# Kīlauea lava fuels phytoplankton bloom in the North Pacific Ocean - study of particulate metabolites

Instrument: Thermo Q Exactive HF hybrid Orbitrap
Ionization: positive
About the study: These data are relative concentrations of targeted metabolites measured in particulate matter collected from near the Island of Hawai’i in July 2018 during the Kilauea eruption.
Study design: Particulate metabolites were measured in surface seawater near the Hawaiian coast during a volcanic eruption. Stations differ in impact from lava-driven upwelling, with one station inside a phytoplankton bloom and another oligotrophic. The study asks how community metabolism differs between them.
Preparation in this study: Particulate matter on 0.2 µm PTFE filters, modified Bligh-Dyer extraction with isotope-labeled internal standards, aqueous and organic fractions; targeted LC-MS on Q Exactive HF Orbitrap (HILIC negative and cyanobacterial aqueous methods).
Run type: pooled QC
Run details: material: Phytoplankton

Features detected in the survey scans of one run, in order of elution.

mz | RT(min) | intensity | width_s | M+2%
314.0919 | 2.13 | 8.7e4 | 3 | -
200.9912 | 2.13 | 5.0e4 | 8 | -
180.5746 | 2.13 | 4.4e4 | 4 | -
240.0544 | 2.13 | 4.2e4 | 3 | -
148.5225 | 2.13 | 4.0e4 | 25 | -
94.5462 | 2.13 | 1.4e5 | 12 | -
404.2493 | 2.13 | 5.4e4 | 6 | -
183.0629 | 2.13 | 4.5e4 | 4 | -
136.0758 | 2.14 | 7.4e4 | 12 | -
99.0141 | 2.15 | 1.1e5 | 6 | -
297.8975 | 2.15 | 4.8e4 | 35 | -
171.1016 | 2.15 | 8.9e4 | 7 | -
124.0414 | 2.16 | 4.0e5 | 7 | -
180.5746 | 2.16 | 4.3e4 | 10 | -
172.9962 | 2.16 | 3.9e4 | 3 | -
200.9907 | 2.16 | 3.9e4 | 3 | -
245.1861 | 2.17 | 4.9e4 | 3 | -
358.2073 | 2.18 | 2.0e5 | 3 | -
141.9835 | 2.18 | 9.5e4 | 3 | -
200.9907 | 2.18 | 4.4e4 | 3 | -
181.0859 | 2.18 | 4.2e4 | 10 | -
227.1754 | 2.20 | 3.4e5 | 4 | -
186.9810 | 2.21 | 7.5e4 | 128 | -
111.5222 | 2.21 | 4.5e4 | 10 | -
284.1493 | 2.23 | 2.0e5 | 4 | -
127.9669 | 2.23 | 3.8e4 | 5 | -
141.9835 | 2.24 | 8.7e4 | 2 | -
131.9744 | 2.24 | 8.9e5 | 188 | -
158.1176 | 2.24 | 9.7e4 | 7 | -
265.1547 | 2.24 | 4.0e4 | 3 | -
208.5750 | 2.24 | 4.0e4 | 3 | -
124.0414 | 2.26 | 4.1e5 | 4 | -
172.9963 | 2.26 | 4.5e4 | 8 | -
94.5464 | 2.27 | 1.2e5 | 4 | -
372.1864 | 2.28 | 4.9e4 | 6 | -
141.9835 | 2.30 | 6.6e4 | 4 | -
94.5462 | 2.30 | 1.6e5 | 8 | -
171.1016 | 2.30 | 8.0e4 | 11 | -
196.0945 | 2.31 | 3.9e4 | 3 | -
174.1125 | 2.31 | 1.2e5 | 4 | -
156.1020 | 2.31 | 8.6e4 | 4 | -
219.1704 | 2.31 | 4.6e4 | 3 | -
128.1072 | 2.32 | 8.0e4 | 5 | -
167.0702 | 2.32 | 4.1e4 | 5 | -
147.0993 | 2.33 | 2.6e5 | 1 | -
122.0195 | 2.34 | 2.5e5 | 173 | -
184.9856 | 2.34 | 1.7e5 | 203 | -
245.1860 | 2.34 | 1.6e5 | 4 | -
223.0635 | 2.34 | 4.2e4 | 94 | -
200.9911 | 2.35 | 5.4e4 | 4 | -
174.0696 | 2.35 | 7.3e4 | 3 | -
114.9645 | 2.35 | 6.7e4 | 121 | -
185.0420 | 2.35 | 4.5e4 | 47 | -
97.9692 | 2.35 | 4.2e4 | 67 | -
124.0413 | 2.36 | 3.8e5 | 7 | -
171.1015 | 2.36 | 7.8e4 | 6 | -
245.1586 | 2.36 | 6.3e4 | 4 | -
378.2147 | 2.36 | 5.5e4 | 4 | -
96.9614 | 2.36 | 4.0e4 | 43 | -
134.0934 | 2.36 | 2.8e5 | 3 | -
121.0952 | 2.36 | 1.4e5 | 3 | -
146.0918 | 2.36 | 1.0e5 | 3 | -
99.0141 | 2.36 | 1.0e5 | 10 | -
222.5715 | 2.36 | 9.0e4 | 13 | -
120.0890 | 2.36 | 8.5e4 | 3 | -
181.1273 | 2.36 | 7.1e4 | 3 | -
133.9747 | 2.36 | 6.0e4 | 113 | -
154.0362 | 2.36 | 3.8e4 | 17 | -
141.9587 | 2.37 | 5.2e5 | 174 | -
118.0733 | 2.37 | 8.9e4 | 4 | -
133.0856 | 2.37 | 5.3e4 | 3 | -
119.0716 | 2.37 | 3.9e4 | 2 | -
164.1262 | 2.37 | 7.7e5 | 3 | -
222.5732 | 2.37 | 6.3e4 | 4 | -
115.9577 | 2.38 | 1.3e5 | 247 | -
141.9835 | 2.38 | 8.2e4 | 5 | -
147.6414 | 2.38 | 6.5e4 | 4 | -
117.0670 | 2.38 | 4.2e4 | 3 | -
146.0934 | 2.38 | 2.4e5 | 3 | -
148.5723 | 2.38 | 6.3e4 | 4 | -
185.1172 | 2.38 | 5.5e4 | 11 | -
273.1268 | 2.39 | 6.0e4 | 160 | -
199.1328 | 2.39 | 3.8e4 | 7 | -
160.1332 | 2.40 | 1.4e5 | 3 | -
151.0914 | 2.40 | 9.5e4 | 3 | -
142.1227 | 2.40 | 8.3e4 | 4 | -
197.0969 | 2.41 | 8.1e4 | 4 | -
141.9833 | 2.41 | 8.0e4 | 2 | -
111.5222 | 2.41 | 4.7e4 | 12 | -
213.2829 | 2.41 | 4.1e4 | 14 | -
98.0140 | 2.43 | 4.5e4 | 9 | -
167.0700 | 2.43 | 4.1e4 | 6 | -
124.0413 | 2.43 | 3.4e5 | 10 | -
295.1653 | 2.44 | 4.7e4 | 5 | -
94.5462 | 2.45 | 1.4e5 | 31 | -
170.0270 | 2.45 | 9.8e4 | 231 | -
190.0724 | 2.47 | 6.2e4 | 5 | -
265.1547 | 2.48 | 7.5e4 | 4 | -
173.9588 | 2.49 | 4.1e4 | 41 | -
141.9835 | 2.50 | 8.1e4 | 5 | -
